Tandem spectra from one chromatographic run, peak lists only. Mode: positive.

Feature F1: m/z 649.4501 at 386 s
146.1114|1;
157.1001|1;
163.1127|1;
174.1035|1;
184.0768|1;
198.1933|1;
199.1894|1;
209.1145|1;
223.1055|1;
223.1309|2;
225.1166|1;
245.1911|1;
275.1955|1;
317.2063|11;
318.2089|2;
319.2306|2;
333.1626|2;
339.1960|1;
351.1881|1;
358.3290|1;
647.4506|2;
649.4514|100

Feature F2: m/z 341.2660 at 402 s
109.1044|7;
116.1076|7;
164.0398|5;
181.1834|5;
184.0704|15;
195.1304|5;
202.1050|15;
203.1215|6;
207.0626|5;
247.0830|7;
258.1749|6;
283.2596|21;
295.2959|6;
316.2204|5;
341.2644|100

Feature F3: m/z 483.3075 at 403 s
163.0732|40;
201.0881|8;
231.1011|5;
255.1383|6;
255.1695|5;
283.1648|14;
301.1402|9;
309.2190|14;
311.1991|7;
325.2158|10;
326.2221|8;
327.2303|6;
341.1700|6;
423.2493|60;
424.2547|16;
437.3006|44;
438.3046|15;
449.3005|6;
451.2799|11;
465.2977|14;
466.3016|5;
483.3065|100

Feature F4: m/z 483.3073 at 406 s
122.0626|7;
163.0732|30;
173.0547|8;
201.0851|12;
263.0444|18;
283.1638|16;
309.2187|18;
311.1990|10;
323.1598|11;
324.3314|14;
325.3216|7;
339.2272|9;
339.2676|10;
375.1705|9;
423.2521|45;
424.2534|14;
433.2684|19;
437.2986|25;
449.2943|9;
466.3009|18;
481.3212|12;
483.3055|100

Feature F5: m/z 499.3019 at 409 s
159.0801|10;
187.0759|9;
202.1009|8;
273.1091|15;
313.2055|8;
325.2196|10;
353.2451|30;
354.2412|13;
355.2211|44;
356.2288|15;
357.1678|100;
358.1697|20;
359.1721|10;
373.2333|13;
399.2470|11;
439.2496|9;
479.2917|10;
481.2972|10;
482.3064|13;
496.3676|11;
497.2896|27;
499.3012|32

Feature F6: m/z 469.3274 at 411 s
102.0985|2;
121.1063|2;
129.0717|1;
169.1064|1;
172.0636|2;
199.1510|2;
202.0908|2;
203.1765|1;
205.1170|1;
209.1353|2;
242.1998|2;
264.1886|1;
282.1235|1;
291.1985|2;
311.2848|3;
341.2150|2;
365.2497|2;
366.3333|4;
449.3060|2;
466.2939|2;
467.3123|100;
469.3267|57

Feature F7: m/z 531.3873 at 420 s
185.0983|1;
206.1857|2;
208.2130|1;
234.2231|1;
251.0525|5;
307.1083|7;
308.1078|1;
349.1871|1;
363.1710|12;
364.1765|1;
370.3326|1;
419.2317|2;
531.3849|100

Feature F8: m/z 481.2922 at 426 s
122.0618|5;
122.1038|8;
143.0931|5;
166.0596|6;
171.0245|5;
172.1802|6;
223.0664|8;
224.0660|6;
225.0435|13;
253.0622|5;
256.3015|5;
289.1746|5;
299.0635|9;
300.1454|6;
315.2438|5;
325.2108|10;
355.2246|81;
356.2312|15;
371.2210|9;
373.2470|6;
479.2688|10;
481.2892|100

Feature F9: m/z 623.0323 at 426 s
287.9456|4;
289.9423|7;
291.9389|4;
331.9540|11;
333.9489|4;
351.9600|8;
353.9563|4;
373.9650|4;
393.9690|22;
395.9669|4;
413.9796|12;
415.9713|14;
455.9879|21;
457.9852|5;
475.9934|22;
477.9908|35;
478.9893|4;
540.0071|100;
541.0078|12;
558.0168|32;
559.0226|4;
623.0311|95

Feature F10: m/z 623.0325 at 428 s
204.9729|4;
269.9373|6;
287.9477|4;
289.9437|7;
290.9265|4;
291.9361|4;
331.9525|14;
333.9491|4;
351.9594|7;
353.9544|5;
393.9694|23;
413.9754|18;
415.9720|14;
455.9864|23;
457.9811|7;
475.9927|22;
477.9886|38;
540.0059|100;
541.0093|13;
558.0166|31;
559.0168|5;
623.0323|91

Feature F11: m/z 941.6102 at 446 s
355.2240|5;
356.2271|1;
357.2388|2;
481.2920|12;
482.2968|4;
483.3072|100;
484.3109|27;
485.3136|3

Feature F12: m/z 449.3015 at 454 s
102.0950|2;
109.0832|3;
122.1069|3;
140.0714|2;
159.1210|2;
169.0424|2;
170.0738|2;
173.1342|2;
193.0850|2;
193.1227|2;
199.1418|2;
201.1680|2;
213.1362|2;
226.0700|2;
227.1414|2;
228.0624|4;
329.2877|2;
368.2980|3;
415.2854|2;
447.2788|8;
447.3408|3;
449.3006|100

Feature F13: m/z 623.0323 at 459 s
287.9460|4;
289.9411|6;
290.9255|4;
329.9570|4;
331.1877|4;
331.9526|11;
351.9586|7;
353.9549|4;
373.9644|5;
393.9688|20;
395.9653|4;
413.9767|13;
415.9720|13;
455.9887|20;
457.9850|6;
475.9939|20;
477.9888|37;
478.9886|4;
540.0051|100;
541.0099|13;
558.0161|31;
623.0309|100

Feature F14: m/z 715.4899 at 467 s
95.0871|5;
109.1028|5;
123.1199|5;
135.1169|3;
137.1335|4;
184.0739|33;
239.2360|8;
263.2367|10;
282.2769|3;
306.2761|3;
307.2815|3;
313.2743|4;
337.2717|5;
369.2381|31;
370.2430|4;
371.2476|3;
387.2491|12;
388.2526|4;
575.5024|100;
576.5049|37;
577.5159|11;
578.5231|3

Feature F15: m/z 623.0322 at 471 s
287.9456|6;
289.9423|6;
329.9555|4;
331.9546|13;
351.9590|10;
353.9579|5;
393.9710|25;
395.9675|4;
413.9771|13;
415.9709|15;
416.9604|4;
455.9874|20;
457.9850|6;
475.9915|22;
477.9892|41;
478.9850|5;
540.0060|98;
541.0102|10;
558.0165|33;
559.0208|5;
620.7040|7;
623.0338|100

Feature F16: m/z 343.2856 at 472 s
98.9837|2;
108.0839|2;
124.9985|5;
129.1266|2;
163.0334|2;
184.0730|100;
185.0780|4;
186.0769|2;
194.1828|2;
197.1219|2;
206.1893|8;
208.2061|62;
209.2076|17;
211.2277|1;
235.2314|1;
240.2701|2;
259.1523|2;
312.3102|3;
312.3328|3;
340.3849|2;
341.3005|3;
341.3937|5

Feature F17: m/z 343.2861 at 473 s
109.1034|5;
112.1212|2;
123.1088|2;
125.0032|3;
162.0411|2;
180.1749|2;
184.0741|100;
185.0769|10;
185.1317|2;
191.1775|2;
194.1864|2;
206.1929|17;
207.1956|3;
208.2068|52;
209.2125|9;
210.2183|4;
270.1895|2;
297.3355|2;
312.3276|8;
313.3326|3;
340.3900|3;
341.3946|2

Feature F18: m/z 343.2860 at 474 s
108.0793|2;
123.1155|4;
124.9989|8;
147.1192|2;
180.1750|5;
184.0739|100;
185.0764|10;
186.0760|3;
206.1893|15;
207.1925|3;
208.2059|85;
209.2111|10;
228.1129|2;
240.2274|3;
271.2240|2;
284.2933|4;
312.3278|3;
324.3674|4;
340.3847|6;
341.1973|2;
341.2708|3;
341.3924|3

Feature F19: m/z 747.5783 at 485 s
95.0862|5;
107.0873|5;
109.1026|8;
121.1021|5;
184.0745|60;
185.0763|5;
247.2410|4;
263.2372|5;
265.2486|8;
272.2561|8;
276.2682|7;
289.1172|15;
294.2769|8;
306.2785|5;
307.2856|4;
308.2935|5;
566.5178|5;
601.5168|5;
602.5227|21;
603.5317|100;
604.5366|46;
605.5439|12

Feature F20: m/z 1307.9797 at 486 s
451.3167|100;
452.3206|30;
453.3233|4;
469.3279|22;
470.3314|7;
471.3318|1;
879.6472|8;
880.6506|5;
881.6555|1

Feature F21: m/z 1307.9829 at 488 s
184.0748|38;
205.1621|5;
259.1745|5;
451.3177|100;
452.3200|28;
469.3303|22;
469.3697|10;
577.5176|9;
578.2930|6;
601.5093|7;
602.5575|7;
603.5298|6;
604.5432|5;
717.4429|5;
725.5643|5;
739.4895|5;
753.5854|5;
791.5082|6;
804.5262|5;
805.5416|6;
806.5991|8;
879.6395|11

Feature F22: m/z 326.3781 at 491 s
143.1664|5;
157.0976|4;
184.2152|4;
189.1625|4;
194.1264|3;
203.1421|3;
205.1950|4;
236.1522|3;
245.1399|3;
256.2693|3;
279.1263|5;
282.1331|3;
282.3205|4;
308.2897|4;
324.2252|4;
326.3751|100

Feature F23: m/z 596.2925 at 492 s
309.1232|1;
441.2177|1;
442.2226|1;
497.2777|7;
498.2775|2;
592.6744|4;
593.6749|12;
594.6148|1;
594.6782|4;
596.2924|100

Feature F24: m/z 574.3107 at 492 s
100.0255|11;
116.0181|100;
147.1186|15;
203.1061|15;
235.0524|8;
242.9856|22;
259.1699|21;
291.1153|12;
299.0481|20;
347.1754|53;
348.1794|10;
361.1373|27;
368.1459|11;
389.1342|22;
403.2345|9;
417.2010|17;
431.1448|20;
445.1953|67;
446.1994|21;
487.2055|25;
543.2679|66;
544.2692|26

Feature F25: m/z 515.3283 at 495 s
147.1204|3;
197.0352|18;
215.0478|8;
216.0494|2;
253.0997|5;
271.1058|2;
291.0778|40;
292.0700|2;
329.1285|3;
347.1389|76;
348.1464|17;
349.1493|2;
385.1876|3;
403.2036|100;
404.1642|3;
404.2042|24;
405.2038|6;
441.2486|3;
459.2651|21;
460.2635|4;
513.3510|2;
515.3315|3

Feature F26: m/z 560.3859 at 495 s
147.1190|2;
197.0361|6;
198.0382|2;
248.2006|2;
278.2220|1;
291.0793|10;
292.0837|1;
305.1743|1;
347.1407|45;
348.1083|1;
348.1444|6;
349.1474|2;
403.2029|100;
404.2054|22;
405.2124|3;
441.2518|2;
459.2645|35;
460.2699|12;
461.2712|4;
515.3215|17;
516.3310|5;
517.3416|2

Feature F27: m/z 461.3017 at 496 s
121.1026|5;
147.0786|5;
149.1343|5;
173.1258|6;
174.0914|5;
189.1614|6;
198.0215|7;
245.1685|8;
266.2853|6;
276.2796|5;
278.8114|5;
293.1745|6;
338.3490|5;
377.3223|5;
421.3055|5;
459.3217|6;
461.3005|100

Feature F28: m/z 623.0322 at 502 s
269.9370|5;
287.9485|5;
289.9433|7;
290.9288|5;
291.9390|5;
329.9574|4;
331.9547|12;
351.9584|7;
353.9579|4;
393.9702|20;
413.9780|12;
415.9729|13;
455.9880|22;
457.9826|6;
475.9947|19;
477.9907|38;
540.0063|100;
541.0113|10;
558.0168|30;
559.0174|4;
620.7036|17;
623.0305|95

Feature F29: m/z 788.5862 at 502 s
138.0925|8;
156.1022|2;
184.0741|100;
185.0765|8;
186.0785|3;
257.2258|3;
261.2216|2;
265.2528|3;
273.2219|3;
274.2528|3;
275.2378|3;
278.2491|2;
290.2485|5;
292.2611|2;
300.2887|7;
308.2581|4;
601.5187|10;
602.5226|5;
603.5333|11;
604.5344|4;
608.5236|2;
786.5981|2

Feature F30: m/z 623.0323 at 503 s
287.9514|4;
289.9449|6;
290.9280|5;
291.9393|4;
329.9579|5;
331.9507|10;
351.9633|8;
393.9718|18;
395.9690|5;
413.9786|11;
415.9747|12;
455.9913|17;
457.9843|7;
475.9939|21;
477.9904|39;
478.9910|5;
540.0062|100;
541.0068|13;
558.0173|32;
559.0215|6;
620.7075|22;
623.0314|99

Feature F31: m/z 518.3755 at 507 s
108.0970|3;
109.1030|2;
147.1156|3;
164.1273|3;
184.0675|4;
221.1305|2;
249.0668|10;
270.3137|5;
284.3001|3;
291.1083|3;
305.1287|31;
306.1287|5;
307.1356|3;
347.1827|4;
348.1826|3;
361.1911|100;
362.2010|11;
363.1996|4;
371.1996|3;
417.2532|29;
418.2552|7;
473.3130|6

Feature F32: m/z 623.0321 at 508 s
269.9375|4;
287.9481|4;
289.9423|6;
331.9521|10;
333.9493|4;
351.9594|7;
353.9572|4;
393.9706|15;
413.9747|11;
415.9724|12;
455.9866|19;
457.9818|6;
475.9937|20;
477.9886|35;
540.0059|89;
541.0105|12;
558.0166|29;
620.7075|18;
623.0314|100

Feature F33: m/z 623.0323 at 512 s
287.9474|6;
289.9425|6;
290.9274|4;
329.9579|4;
331.9551|11;
333.9508|4;
351.9597|9;
353.9535|4;
373.9650|4;
393.9683|22;
413.9767|14;
415.9728|12;
455.9869|20;
457.9824|6;
475.9937|20;
477.9896|35;
540.0057|99;
541.0104|12;
558.0178|32;
559.0220|5;
620.7025|13;
623.0323|100

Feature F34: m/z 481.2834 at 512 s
123.1165|2;
144.0916|2;
163.0385|2;
228.2361|4;
228.2698|4;
229.1506|2;
256.2992|4;
283.2599|2;
284.3300|3;
310.3321|2;
324.3306|2;
328.3531|4;
336.3619|3;
355.2258|3;
357.3834|2;
382.3659|5;
383.3789|2;
439.2910|3;
466.4604|2;
478.5309|2;
479.3297|2;
481.2831|100

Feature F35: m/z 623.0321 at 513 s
269.9376|5;
287.9474|5;
289.9426|7;
331.9535|13;
333.9488|5;
351.9600|9;
353.9546|5;
373.9586|4;
393.9701|23;
413.9770|15;
415.9714|14;
455.9877|21;
457.9818|7;
475.9941|22;
477.9880|39;
478.9860|6;
540.0057|100;
541.0077|13;
558.0161|29;
559.0162|4;
620.7058|23;
623.0320|91

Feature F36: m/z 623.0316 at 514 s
125.9933|5;
287.9480|4;
289.9431|6;
291.9387|5;
329.9566|4;
331.9523|10;
351.9593|8;
353.9588|5;
393.9707|21;
413.9784|13;
415.9716|13;
455.9869|21;
457.9818|6;
475.9936|19;
477.9894|36;
478.9882|5;
540.0054|100;
541.0087|10;
558.0176|31;
559.0197|5;
620.7045|22;
623.0313|88

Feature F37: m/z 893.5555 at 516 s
259.1310|27;
260.1383|11;
508.2542|19;
525.2614|17;
526.2650|16;
554.3324|9;
567.3090|37;
568.3114|17;
571.3361|13;
581.3215|27;
582.3295|100;
583.3329|52;
584.3361|12;
599.3336|36;
600.3396|21;
639.4023|18;
641.3836|17;
656.4020|13;
745.4054|14;
786.4937|10;
819.4839|13;
820.4879|10

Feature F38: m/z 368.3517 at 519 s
112.0739|5;
116.0759|13;
125.0001|6;
147.1144|4;
184.0739|37;
208.2082|16;
209.2067|6;
268.2971|10;
280.3005|33;
282.3163|25;
283.3180|10;
296.3298|20;
297.3286|4;
298.3059|12;
299.3102|6;
308.3267|14;
312.3227|30;
338.3392|17;
339.3493|5;
352.3814|6;
366.4101|13;
368.3501|100

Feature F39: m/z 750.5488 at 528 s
120.9673|5;
123.1158|1;
135.1161|2;
164.0094|9;
184.0743|12;
185.0760|2;
276.2693|2;
307.2964|2;
320.2493|1;
335.2160|1;
337.2744|4;
439.2237|1;
474.3785|1;
605.5418|2;
609.5169|1;
613.5581|3;
705.4953|1;
706.5016|2;
707.5096|4;
708.5089|1;
748.5246|1;
750.5499|100

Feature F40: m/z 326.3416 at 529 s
123.0460|7;
135.0177|5;
180.1729|5;
185.1391|7;
194.0957|5;
279.0847|5;
282.3177|10;
284.2895|5;
324.2848|8;
324.3210|44;
326.3402|100

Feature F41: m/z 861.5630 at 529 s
259.1327|8;
260.1379|6;
345.1834|4;
419.2529|9;
420.2629|4;
567.3470|6;
624.4125|9;
625.4224|5;
640.4077|7;
759.4999|22;
760.5016|13;
787.4919|100;
788.4921|53;
789.5029|15;
790.5121|5;
817.5703|9;
818.5792|7;
833.5737|5;
843.5557|10;
844.5607|10;
845.5673|8;
861.5622|33

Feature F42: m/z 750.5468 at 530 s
95.0880|5;
120.9687|7;
123.1189|4;
149.1292|3;
164.0076|24;
184.0735|26;
185.0761|4;
245.2222|3;
273.2180|3;
276.2706|4;
335.2243|3;
337.2725|9;
339.2838|5;
445.2704|3;
514.4049|6;
587.5162|5;
607.5021|4;
611.5184|3;
613.5569|13;
707.4978|9;
748.5243|8;
750.5459|100

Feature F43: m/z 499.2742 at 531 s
123.1159|3;
137.0568|3;
137.1358|4;
171.0075|5;
175.0089|3;
193.0938|3;
198.2016|3;
217.1598|5;
219.1824|7;
249.1619|3;
284.3367|4;
397.2594|3;
455.3343|7;
457.3409|5;
479.4450|4;
479.5095|3;
496.4062|3;
496.4937|4;
496.5425|6;
497.4020|5;
497.5482|5;
499.2714|100

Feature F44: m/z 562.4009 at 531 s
251.0485|11;
282.2812|1;
307.1100|34;
308.1106|6;
349.1595|1;
363.1714|100;
364.1749|22;
365.1784|1;
419.2339|33;
420.2373|8;
421.2374|1;
475.2963|12;
476.3006|5;
559.4747|1

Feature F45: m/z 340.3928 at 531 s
102.0928|9;
116.1095|4;
130.1245|3;
149.1311|2;
158.1521|2;
172.1717|2;
186.1848|3;
200.2010|3;
214.2122|2;
228.2331|3;
242.2436|2;
270.2745|2;
299.3131|1;
338.3426|9;
340.3885|100

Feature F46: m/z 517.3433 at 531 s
147.1207|3;
251.0471|61;
252.0499|5;
253.0433|4;
269.0604|3;
291.1125|2;
307.1092|84;
308.1107|18;
309.1082|4;
325.1272|2;
363.1703|100;
364.1730|21;
365.1740|7;
366.1773|2;
381.1895|3;
419.2359|15;
420.2423|2;
421.2430|3;
456.3834|3;
475.3760|2;
515.4104|2;
515.4507|2

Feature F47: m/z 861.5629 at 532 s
259.1297|39;
260.1379|32;
493.2726|18;
549.3333|54;
550.3391|38;
551.3448|21;
567.3472|34;
568.3468|17;
603.5359|15;
607.4073|11;
609.3906|34;
610.3926|17;
623.4060|64;
624.4123|100;
625.4162|37;
641.4203|57;
642.4184|25;
713.4220|25;
714.4196|15;
787.4943|21;
788.4962|20;
861.5742|20

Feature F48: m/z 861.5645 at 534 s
243.1364|18;
492.2594|14;
493.2689|48;
494.2766|13;
511.2831|16;
539.3505|14;
549.3340|100;
550.3407|98;
551.3451|24;
567.3434|73;
568.3492|35;
606.4036|12;
607.4115|10;
609.3942|10;
623.4068|22;
624.4105|24;
625.4190|13;
753.4815|14;
754.4929|23;
755.5017|16;
787.4917|13;
788.4943|11

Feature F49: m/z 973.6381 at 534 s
149.1338|8;
151.1476|5;
157.0839|5;
191.1090|5;
259.1686|8;
273.1813|6;
275.1961|8;
277.2121|6;
292.2039|6;
293.2041|5;
331.1898|12;
475.2423|5;
603.5322|6;
663.4354|9;
664.4362|12;
665.4521|10;
666.4463|12;
677.4034|13;
804.5616|5;
808.5954|8;
889.5638|7;
973.6408|100

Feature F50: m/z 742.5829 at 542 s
133.1044|4;
184.0744|54;
247.2410|5;
259.2408|15;
260.2481|4;
262.2543|8;
264.2725|5;
276.2685|100;
277.2707|22;
286.2742|17;
287.2799|6;
290.2823|7;
294.2803|11;
331.1872|14;
364.3208|5;
382.3336|8;
544.5115|18;
545.5113|6;
546.5241|5;
562.5255|8;
601.5178|9;
603.5365|7

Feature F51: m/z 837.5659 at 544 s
184.0703|14;
207.9971|13;
331.1855|12;
354.4131|13;
361.2520|15;
363.1683|13;
363.2690|17;
499.3135|13;
511.3512|16;
567.4174|100;
568.4205|54;
569.4276|18;
577.5193|12;
581.3864|13;
585.3921|19;
600.4077|13;
601.4130|17;
771.5634|25;
772.5635|24;
793.5436|19;
804.5690|19;
837.5538|38

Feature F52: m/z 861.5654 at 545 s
259.1291|3;
260.1369|4;
609.3914|2;
624.4126|4;
625.4202|2;
747.4177|3;
748.4247|2;
749.4344|4;
759.4941|13;
760.4995|7;
786.4826|6;
787.3864|2;
787.4902|100;
788.4940|61;
789.4945|20;
790.5015|3;
805.4992|6;
806.5070|3;
843.5600|5;
844.5604|5;
845.5618|3;
861.5627|17

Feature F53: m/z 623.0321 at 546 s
245.9368|4;
289.9444|7;
290.9283|5;
291.9430|4;
309.9540|4;
331.9551|16;
351.9602|7;
353.9550|7;
373.9609|4;
393.9701|20;
413.9758|13;
415.9701|11;
455.9838|20;
457.9819|7;
475.9929|22;
477.9877|34;
478.9793|6;
540.0063|100;
541.0085|13;
558.0158|37;
620.7068|70;
623.0300|99

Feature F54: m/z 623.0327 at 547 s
168.1379|9;
267.9394|5;
289.9391|7;
290.9261|6;
291.9383|5;
311.9478|4;
331.9518|12;
351.9570|9;
353.9514|5;
393.9673|24;
395.9642|5;
413.9734|12;
415.9706|13;
455.9842|16;
457.9819|7;
475.9922|24;
477.9891|37;
540.0045|100;
541.0089|12;
558.0159|30;
620.7040|64;
623.0308|94

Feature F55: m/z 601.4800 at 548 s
105.0714|2;
133.0997|2;
145.0603|2;
163.0737|2;
175.1490|3;
191.0987|2;
246.2292|2;
259.0822|2;
283.2509|2;
319.2201|22;
320.2254|5;
321.2393|10;
322.2414|2;
411.3582|8;
412.3648|2;
413.3732|2;
430.3275|2;
502.3568|2;
598.4555|2;
598.5757|2;
599.4999|8;
601.4782|100

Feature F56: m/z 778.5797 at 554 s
146.9831|2;
184.0740|19;
496.3270|1;
500.3885|1;
514.4073|1;
576.5004|1;
597.4881|1;
599.5209|1;
721.4747|1;
778.5821|100

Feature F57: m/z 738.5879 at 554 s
95.0883|5;
108.0827|4;
133.1043|6;
184.0740|55;
185.0775|5;
247.2448|6;
259.2416|16;
264.2714|5;
265.2557|4;
276.2692|100;
277.2696|20;
282.2793|4;
294.2824|11;
295.2863|5;
300.2917|14;
366.3441|4;
396.3497|5;
474.3823|6;
500.3986|5;
558.5274|11;
560.5378|4;
647.4218|7

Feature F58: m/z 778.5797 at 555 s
146.9825|3;
184.0740|11;
219.1738|1;
496.3260|1;
500.3961|1;
514.4053|1;
575.5016|1;
576.4984|1;
597.4812|3;
598.4764|1;
599.5141|1;
721.4828|2;
774.6162|1;
778.5797|100

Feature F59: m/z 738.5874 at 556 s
104.1093|9;
135.1129|8;
164.0075|14;
184.0729|67;
185.0778|7;
259.2425|23;
264.2668|5;
276.2675|100;
277.2719|13;
294.2800|10;
300.2888|21;
338.3034|6;
396.3399|8;
474.3781|8;
475.3890|5;
500.3901|8;
558.5241|9;
573.4893|7;
599.4933|5;
601.5387|6;
647.4223|16;
648.4292|14

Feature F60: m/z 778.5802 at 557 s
133.1036|1;
137.1309|1;
146.9830|16;
184.0739|22;
219.1744|2;
465.2274|1;
482.3825|1;
496.3257|1;
500.3985|3;
514.4283|2;
575.4996|5;
576.5039|2;
577.5209|1;
597.4830|9;
598.4860|5;
599.4980|2;
721.4807|6;
722.4684|4;
723.4886|1;
775.5806|2;
775.8829|1;
778.5776|100

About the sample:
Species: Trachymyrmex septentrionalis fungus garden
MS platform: maXis
Study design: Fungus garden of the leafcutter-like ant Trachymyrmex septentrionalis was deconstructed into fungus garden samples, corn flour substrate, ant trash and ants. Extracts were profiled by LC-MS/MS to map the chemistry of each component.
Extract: dichloromethane:methanol 2:1
Material: fungus garden
Method: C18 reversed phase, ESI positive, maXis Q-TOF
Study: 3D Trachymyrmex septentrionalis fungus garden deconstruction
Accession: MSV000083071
